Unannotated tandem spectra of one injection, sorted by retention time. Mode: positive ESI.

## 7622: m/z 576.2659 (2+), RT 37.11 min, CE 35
| m/z | rel. int. |
|---|---|
| 195.164 | 17 |
| 213.289 | 19 |
| 215.542 | 9 |
| 236.851 | 11 |
| 251.316 | 16 |
| 286.245 | 20 |
| 297.057 | 10 |
| 303.158 | 13 |
| 337.114 | 9 |
| 365.297 | 14 |
| 369.874 | 10 |
| 377.308 | 15 |
| 378.237 | 10 |
| 395.282 | 29 |
| 413.317 | 23 |
| 441.376 | 23 |
| 442.122 | 37 |
| 490.115 | 31 |
| 501.121 | 11 |
| 515.908 | 12 |
| 529.751 | 15 |
| 552.875 | 12 |
| 554.506 | 18 |
| 557.363 | 100 |
| 558.341 | 70 |
| 560.348 | 56 |
| 561.291 | 26 |
| 564.864 | 25 |

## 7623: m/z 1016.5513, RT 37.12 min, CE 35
| m/z | rel. int. |
|---|---|
| 417.107 | 100 |
| 571.976 | 41 |
| 584.479 | 16 |
| 634.022 | 26 |
| 700.981 | 25 |
| 796.207 | 26 |
| 799.877 | 13 |
| 804.552 | 15 |
| 932.563 | 76 |
| 998.329 | 27 |

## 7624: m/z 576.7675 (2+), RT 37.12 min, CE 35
| m/z | rel. int. |
|---|---|
| 195.211 | 11 |
| 251.134 | 12 |
| 253.226 | 83 |
| 271.252 | 71 |
| 365.328 | 25 |
| 379.128 | 24 |
| 394.102 | 12 |
| 396.499 | 13 |
| 433.161 | 63 |
| 442.092 | 33 |
| 456.337 | 10 |
| 480.466 | 26 |
| 484.242 | 13 |
| 486.987 | 12 |
| 516.064 | 17 |
| 517.226 | 11 |
| 519.587 | 14 |
| 520.495 | 13 |
| 545.344 | 11 |
| 548.403 | 100 |
| 551.060 | 11 |
| 558.091 | 37 |
| 559.315 | 44 |
| 559.994 | 12 |
| 560.998 | 36 |
| 568.381 | 42 |
| 829.451 | 13 |
| 886.423 | 16 |

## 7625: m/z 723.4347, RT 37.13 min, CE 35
| m/z | rel. int. |
|---|---|
| 251.284 | 8 |
| 253.181 | 100 |
| 255.114 | 11 |
| 269.237 | 4 |
| 271.326 | 58 |
| 283.343 | 6 |
| 379.346 | 9 |
| 396.761 | 5 |
| 397.366 | 15 |
| 399.316 | 11 |
| 415.297 | 31 |
| 417.298 | 10 |
| 433.133 | 14 |
| 543.276 | 3 |
| 577.280 | 22 |
| 579.279 | 77 |
| 704.521 | 4 |
| 705.488 | 5 |

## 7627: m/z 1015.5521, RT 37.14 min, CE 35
| m/z | rel. int. |
|---|---|
| 635.707 | 56 |
| 704.902 | 20 |
| 722.504 | 14 |
| 734.234 | 36 |
| 773.948 | 24 |
| 811.389 | 11 |
| 813.457 | 37 |
| 847.659 | 100 |
| 853.173 | 50 |
| 866.520 | 34 |
| 869.092 | 14 |
| 885.421 | 21 |
| 901.164 | 19 |
| 910.946 | 19 |
| 944.640 | 33 |
| 987.641 | 23 |

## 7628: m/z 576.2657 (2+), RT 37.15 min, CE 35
| m/z | rel. int. |
|---|---|
| 211.207 | 10 |
| 213.209 | 22 |
| 235.200 | 12 |
| 251.320 | 27 |
| 252.332 | 10 |
| 265.566 | 10 |
| 309.197 | 13 |
| 322.458 | 10 |
| 365.403 | 11 |
| 377.337 | 24 |
| 378.285 | 10 |
| 395.397 | 36 |
| 396.176 | 17 |
| 413.346 | 12 |
| 427.006 | 13 |
| 441.983 | 25 |
| 477.140 | 16 |
| 494.457 | 8 |
| 507.663 | 8 |
| 515.402 | 8 |
| 526.843 | 14 |
| 547.497 | 9 |
| 557.272 | 100 |
| 558.288 | 64 |
| 560.123 | 11 |
| 561.238 | 17 |
| 563.637 | 21 |
| 564.513 | 15 |

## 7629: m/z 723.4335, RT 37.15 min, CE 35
| m/z | rel. int. |
|---|---|
| 253.283 | 100 |
| 255.287 | 11 |
| 269.283 | 5 |
| 271.217 | 64 |
| 281.316 | 3 |
| 283.352 | 8 |
| 363.351 | 4 |
| 379.378 | 9 |
| 381.296 | 5 |
| 397.256 | 23 |
| 399.356 | 9 |
| 415.261 | 24 |
| 417.290 | 10 |
| 433.230 | 18 |
| 543.282 | 4 |
| 576.497 | 4 |
| 577.312 | 17 |
| 579.277 | 70 |
| 704.399 | 4 |
| 705.371 | 7 |

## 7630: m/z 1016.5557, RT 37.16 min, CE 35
| m/z | rel. int. |
|---|---|
| 357.133 | 16 |
| 458.857 | 20 |
| 473.489 | 26 |
| 489.153 | 29 |
| 575.459 | 17 |
| 583.370 | 11 |
| 616.261 | 46 |
| 618.491 | 40 |
| 637.511 | 71 |
| 736.544 | 31 |
| 869.471 | 38 |
| 903.439 | 13 |
| 926.153 | 30 |
| 998.425 | 100 |

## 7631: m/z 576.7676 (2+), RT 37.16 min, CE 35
| m/z | rel. int. |
|---|---|
| 214.196 | 10 |
| 251.245 | 11 |
| 253.246 | 100 |
| 254.082 | 12 |
| 255.360 | 17 |
| 269.054 | 9 |
| 271.205 | 73 |
| 283.216 | 10 |
| 286.131 | 19 |
| 298.184 | 9 |
| 365.217 | 23 |
| 396.265 | 17 |
| 427.146 | 13 |
| 433.282 | 56 |
| 441.924 | 53 |
| 484.909 | 12 |
| 489.832 | 22 |
| 519.867 | 13 |
| 537.781 | 9 |
| 540.271 | 10 |
| 548.356 | 50 |
| 558.309 | 56 |
| 559.282 | 15 |
| 560.185 | 15 |
| 561.042 | 24 |
| 568.416 | 31 |
| 829.324 | 20 |
| 926.356 | 15 |

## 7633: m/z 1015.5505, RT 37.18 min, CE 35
| m/z | rel. int. |
|---|---|
| 307.351 | 17 |
| 395.176 | 15 |
| 401.303 | 12 |
| 414.497 | 6 |
| 415.199 | 34 |
| 417.275 | 41 |
| 494.225 | 62 |
| 575.182 | 14 |
| 657.583 | 14 |
| 660.234 | 10 |
| 799.294 | 26 |
| 835.495 | 11 |
| 851.479 | 30 |
| 884.847 | 13 |
| 902.539 | 23 |
| 941.268 | 19 |
| 944.244 | 12 |
| 977.398 | 26 |
| 997.490 | 100 |
| 998.581 | 21 |

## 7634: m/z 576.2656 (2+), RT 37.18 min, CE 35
| m/z | rel. int. |
|---|---|
| 171.283 | 10 |
| 195.154 | 20 |
| 212.515 | 10 |
| 213.260 | 36 |
| 251.318 | 28 |
| 252.252 | 20 |
| 269.208 | 25 |
| 281.322 | 18 |
| 286.159 | 32 |
| 297.200 | 12 |
| 298.362 | 10 |
| 321.110 | 15 |
| 325.234 | 17 |
| 339.459 | 12 |
| 359.478 | 11 |
| 377.331 | 46 |
| 395.347 | 60 |
| 426.969 | 10 |
| 442.000 | 49 |
| 477.054 | 27 |
| 478.297 | 9 |
| 488.280 | 9 |
| 532.430 | 10 |
| 554.996 | 14 |
| 557.431 | 100 |
| 558.352 | 49 |
| 559.970 | 46 |
| 561.064 | 25 |

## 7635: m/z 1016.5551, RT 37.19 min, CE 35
| m/z | rel. int. |
|---|---|
| 577.485 | 27 |
| 722.480 | 25 |
| 739.150 | 40 |
| 859.650 | 100 |
| 870.456 | 6 |
| 971.685 | 23 |
| 998.329 | 14 |
| 999.201 | 37 |

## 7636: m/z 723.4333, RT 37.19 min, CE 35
| m/z | rel. int. |
|---|---|
| 251.249 | 5 |
| 253.168 | 100 |
| 255.242 | 13 |
| 269.280 | 5 |
| 271.117 | 64 |
| 283.259 | 6 |
| 295.125 | 3 |
| 308.954 | 4 |
| 363.151 | 5 |
| 379.404 | 12 |
| 381.298 | 5 |
| 397.263 | 24 |
| 399.287 | 13 |
| 414.670 | 3 |
| 415.349 | 30 |
| 417.290 | 10 |
| 433.218 | 16 |
| 543.514 | 3 |
| 577.394 | 22 |
| 579.351 | 77 |
| 704.532 | 6 |
| 705.474 | 7 |

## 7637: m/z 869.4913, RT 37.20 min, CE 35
| m/z | rel. int. |
|---|---|
| 253.160 | 17 |
| 292.994 | 9 |
| 359.439 | 9 |
| 394.976 | 19 |
| 395.833 | 12 |
| 396.473 | 30 |
| 413.473 | 49 |
| 414.318 | 77 |
| 415.435 | 9 |
| 456.425 | 12 |
| 559.422 | 23 |
| 576.461 | 39 |
| 577.366 | 50 |
| 660.628 | 18 |
| 661.517 | 16 |
| 687.251 | 10 |
| 704.272 | 10 |
| 705.486 | 18 |
| 721.741 | 13 |
| 722.456 | 75 |
| 723.453 | 100 |
| 725.390 | 9 |
| 832.626 | 12 |
| 833.637 | 15 |
| 849.481 | 14 |
| 850.485 | 46 |
| 851.440 | 43 |
| 852.253 | 19 |

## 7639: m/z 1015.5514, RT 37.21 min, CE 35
| m/z | rel. int. |
|---|---|
| 341.195 | 16 |
| 395.706 | 28 |
| 640.696 | 61 |
| 646.931 | 21 |
| 659.347 | 63 |
| 721.807 | 65 |
| 723.470 | 40 |
| 807.552 | 100 |
| 829.463 | 32 |
| 839.433 | 28 |
| 869.574 | 44 |
| 898.626 | 33 |
| 923.330 | 16 |
| 979.509 | 58 |

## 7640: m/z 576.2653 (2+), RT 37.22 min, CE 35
| m/z | rel. int. |
|---|---|
| 211.173 | 23 |
| 213.225 | 25 |
| 229.138 | 29 |
| 235.289 | 11 |
| 251.316 | 46 |
| 252.893 | 15 |
| 269.213 | 11 |
| 279.257 | 22 |
| 286.167 | 13 |
| 297.411 | 16 |
| 377.349 | 33 |
| 395.410 | 26 |
| 396.359 | 27 |
| 413.491 | 12 |
| 426.562 | 12 |
| 441.954 | 41 |
| 477.334 | 26 |
| 479.672 | 13 |
| 480.563 | 13 |
| 482.558 | 14 |
| 483.271 | 14 |
| 557.350 | 89 |
| 558.502 | 100 |
| 559.654 | 12 |
| 560.403 | 12 |
| 561.111 | 35 |
| 563.614 | 13 |
| 564.986 | 27 |

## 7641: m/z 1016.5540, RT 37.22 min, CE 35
| m/z | rel. int. |
|---|---|
| 360.021 | 24 |
| 413.131 | 31 |
| 484.951 | 33 |
| 499.210 | 15 |
| 583.174 | 9 |
| 636.406 | 9 |
| 669.424 | 25 |
| 793.924 | 46 |
| 831.086 | 52 |
| 846.109 | 87 |
| 860.022 | 41 |
| 949.800 | 100 |
| 970.279 | 32 |
| 974.982 | 12 |
| 998.606 | 50 |

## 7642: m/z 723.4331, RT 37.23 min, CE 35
| m/z | rel. int. |
|---|---|
| 251.178 | 6 |
| 253.167 | 100 |
| 255.317 | 9 |
| 269.183 | 3 |
| 271.234 | 61 |
| 283.270 | 5 |
| 379.275 | 12 |
| 381.328 | 4 |
| 397.308 | 18 |
| 399.342 | 11 |
| 415.346 | 15 |
| 417.341 | 6 |
| 433.087 | 14 |
| 577.260 | 21 |
| 579.236 | 66 |
| 704.452 | 4 |
| 705.400 | 8 |

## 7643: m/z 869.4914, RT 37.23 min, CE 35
| m/z | rel. int. |
|---|---|
| 395.289 | 20 |
| 396.468 | 11 |
| 403.461 | 7 |
| 413.190 | 20 |
| 414.410 | 20 |
| 415.308 | 23 |
| 498.426 | 8 |
| 499.674 | 8 |
| 525.445 | 7 |
| 543.595 | 13 |
| 575.185 | 7 |
| 576.357 | 33 |
| 577.493 | 19 |
| 648.167 | 12 |
| 660.498 | 16 |
| 687.247 | 13 |
| 689.182 | 9 |
| 704.236 | 10 |
| 721.350 | 8 |
| 722.421 | 35 |
| 723.237 | 100 |
| 725.306 | 8 |
| 747.139 | 8 |
| 764.725 | 7 |
| 824.042 | 7 |
| 824.974 | 9 |
| 850.101 | 10 |
| 851.738 | 35 |

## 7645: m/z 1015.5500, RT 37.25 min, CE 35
| m/z | rel. int. |
|---|---|
| 377.205 | 36 |
| 383.462 | 90 |
| 412.924 | 13 |
| 558.271 | 87 |
| 598.309 | 22 |
| 620.219 | 39 |
| 668.599 | 57 |
| 705.265 | 100 |
| 730.315 | 62 |
| 751.128 | 81 |
| 838.499 | 40 |
| 853.426 | 36 |
| 951.475 | 51 |
| 971.008 | 48 |
| 971.661 | 25 |
| 996.515 | 85 |

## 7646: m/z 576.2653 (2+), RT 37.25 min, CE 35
| m/z | rel. int. |
|---|---|
| 214.417 | 16 |
| 251.186 | 40 |
| 252.335 | 17 |
| 269.095 | 27 |
| 286.272 | 23 |
| 297.216 | 17 |
| 325.089 | 19 |
| 365.399 | 19 |
| 377.360 | 36 |
| 395.315 | 49 |
| 396.295 | 24 |
| 413.012 | 15 |
| 441.950 | 76 |
| 477.120 | 27 |
| 496.849 | 21 |
| 504.357 | 20 |
| 506.943 | 18 |
| 516.208 | 17 |
| 516.926 | 16 |
| 521.262 | 30 |
| 548.169 | 27 |
| 553.817 | 15 |
| 557.334 | 100 |
| 558.460 | 93 |
| 560.156 | 25 |
| 561.039 | 23 |
| 561.959 | 19 |
| 564.685 | 41 |

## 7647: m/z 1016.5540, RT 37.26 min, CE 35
| m/z | rel. int. |
|---|---|
| 368.081 | 25 |
| 372.966 | 23 |
| 514.359 | 12 |
| 568.719 | 42 |
| 573.188 | 22 |
| 762.810 | 46 |
| 854.770 | 35 |
| 871.688 | 14 |
| 942.150 | 100 |
| 954.611 | 31 |
| 997.973 | 18 |

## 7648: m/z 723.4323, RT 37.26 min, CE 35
| m/z | rel. int. |
|---|---|
| 225.244 | 3 |
| 253.211 | 100 |
| 255.211 | 10 |
| 269.298 | 5 |
| 271.203 | 62 |
| 363.239 | 4 |
| 379.234 | 9 |
| 381.412 | 4 |
| 397.369 | 18 |
| 399.248 | 9 |
| 414.653 | 3 |
| 415.391 | 27 |
| 417.313 | 9 |
| 433.237 | 16 |
| 577.192 | 24 |
| 579.362 | 71 |
| 704.599 | 6 |
| 705.478 | 4 |

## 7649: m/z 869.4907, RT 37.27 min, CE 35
| m/z | rel. int. |
|---|---|
| 396.358 | 25 |
| 413.378 | 24 |
| 414.330 | 49 |
| 415.375 | 16 |
| 417.223 | 11 |
| 456.360 | 15 |
| 575.581 | 20 |
| 576.502 | 38 |
| 577.374 | 47 |
| 587.360 | 20 |
| 618.522 | 9 |
| 644.053 | 12 |
| 653.811 | 9 |
| 660.375 | 9 |
| 685.637 | 10 |
| 687.304 | 15 |
| 705.368 | 9 |
| 715.524 | 18 |
| 721.214 | 25 |
| 722.490 | 100 |
| 723.455 | 75 |
| 725.366 | 11 |
| 794.337 | 14 |
| 801.361 | 13 |
| 833.468 | 17 |
| 838.284 | 12 |
| 850.517 | 39 |
| 851.526 | 24 |

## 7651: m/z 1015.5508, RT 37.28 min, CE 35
| m/z | rel. int. |
|---|---|
| 435.490 | 26 |
| 499.387 | 20 |
| 722.342 | 100 |
| 804.817 | 44 |
| 811.455 | 17 |
| 868.772 | 21 |
| 872.097 | 19 |
| 926.202 | 17 |
| 944.689 | 28 |
| 958.646 | 24 |
| 969.083 | 15 |
| 988.488 | 22 |
| 1001.311 | 71 |

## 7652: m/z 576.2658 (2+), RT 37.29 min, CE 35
| m/z | rel. int. |
|---|---|
| 181.151 | 17 |
| 195.024 | 23 |
| 213.154 | 31 |
| 214.144 | 17 |
| 261.123 | 23 |
| 269.331 | 34 |
| 286.264 | 31 |
| 297.120 | 31 |
| 314.875 | 18 |
| 353.247 | 30 |
| 377.385 | 18 |
| 395.114 | 30 |
| 414.063 | 17 |
| 428.995 | 21 |
| 441.257 | 17 |
| 442.113 | 58 |
| 477.336 | 21 |
| 485.859 | 16 |
| 504.213 | 23 |
| 516.308 | 33 |
| 540.184 | 24 |
| 547.796 | 26 |
| 552.368 | 19 |
| 557.111 | 80 |
| 558.210 | 100 |
| 559.309 | 41 |
| 560.056 | 62 |
| 561.129 | 72 |

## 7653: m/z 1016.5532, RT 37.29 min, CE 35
| m/z | rel. int. |
|---|---|
| 300.185 | 52 |
| 495.001 | 35 |
| 588.280 | 27 |
| 778.855 | 100 |
| 838.075 | 79 |
| 919.810 | 96 |
| 942.844 | 78 |
| 998.257 | 61 |
| 1001.248 | 73 |

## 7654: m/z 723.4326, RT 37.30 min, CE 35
| m/z | rel. int. |
|---|---|
| 251.184 | 6 |
| 253.248 | 100 |
| 255.261 | 9 |
| 269.327 | 3 |
| 271.229 | 59 |
| 379.362 | 9 |
| 381.130 | 4 |
| 396.696 | 6 |
| 397.387 | 13 |
| 399.300 | 8 |
| 414.697 | 4 |
| 415.345 | 26 |
| 417.187 | 9 |
| 433.250 | 17 |
| 561.267 | 5 |
| 576.439 | 4 |
| 577.404 | 16 |
| 579.233 | 76 |
| 666.396 | 4 |
| 704.405 | 5 |
| 705.333 | 7 |

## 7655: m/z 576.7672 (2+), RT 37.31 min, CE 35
| m/z | rel. int. |
|---|---|
| 181.185 | 9 |
| 195.202 | 9 |
| 251.040 | 12 |
| 253.306 | 31 |
| 271.165 | 26 |
| 286.187 | 18 |
| 307.220 | 11 |
| 325.013 | 7 |
| 365.343 | 16 |
| 397.235 | 8 |
| 426.930 | 7 |
| 433.199 | 23 |
| 442.084 | 31 |
| 489.933 | 18 |
| 515.816 | 8 |
| 520.091 | 7 |
| 531.007 | 20 |
| 548.261 | 100 |
| 553.159 | 18 |
| 555.446 | 27 |
| 558.154 | 35 |
| 559.361 | 22 |
| 560.157 | 14 |
| 561.092 | 13 |
| 562.924 | 8 |
| 564.984 | 26 |
| 568.308 | 58 |
| 829.325 | 19 |

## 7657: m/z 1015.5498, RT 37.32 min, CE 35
| m/z | rel. int. |
|---|---|
| 344.035 | 17 |
| 356.028 | 35 |
| 440.378 | 22 |
| 469.870 | 15 |
| 485.306 | 15 |
| 507.717 | 63 |
| 547.289 | 26 |
| 661.055 | 29 |
| 681.722 | 12 |
| 691.995 | 59 |
| 708.807 | 55 |
| 756.660 | 30 |
| 766.146 | 30 |
| 806.943 | 100 |
| 831.385 | 16 |
| 837.965 | 89 |
| 853.449 | 43 |
| 877.739 | 31 |
| 915.490 | 43 |
| 917.935 | 16 |
| 953.632 | 15 |
| 968.535 | 10 |
| 991.107 | 54 |
| 991.856 | 52 |
| 997.622 | 46 |

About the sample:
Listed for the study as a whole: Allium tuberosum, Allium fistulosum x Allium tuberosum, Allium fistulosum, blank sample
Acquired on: LTQ-FT (Thermo Fisher Scientific)
Sample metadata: cultivar: Nissatonegi; tissue: leaf; organism: Allium fistulosum
Project: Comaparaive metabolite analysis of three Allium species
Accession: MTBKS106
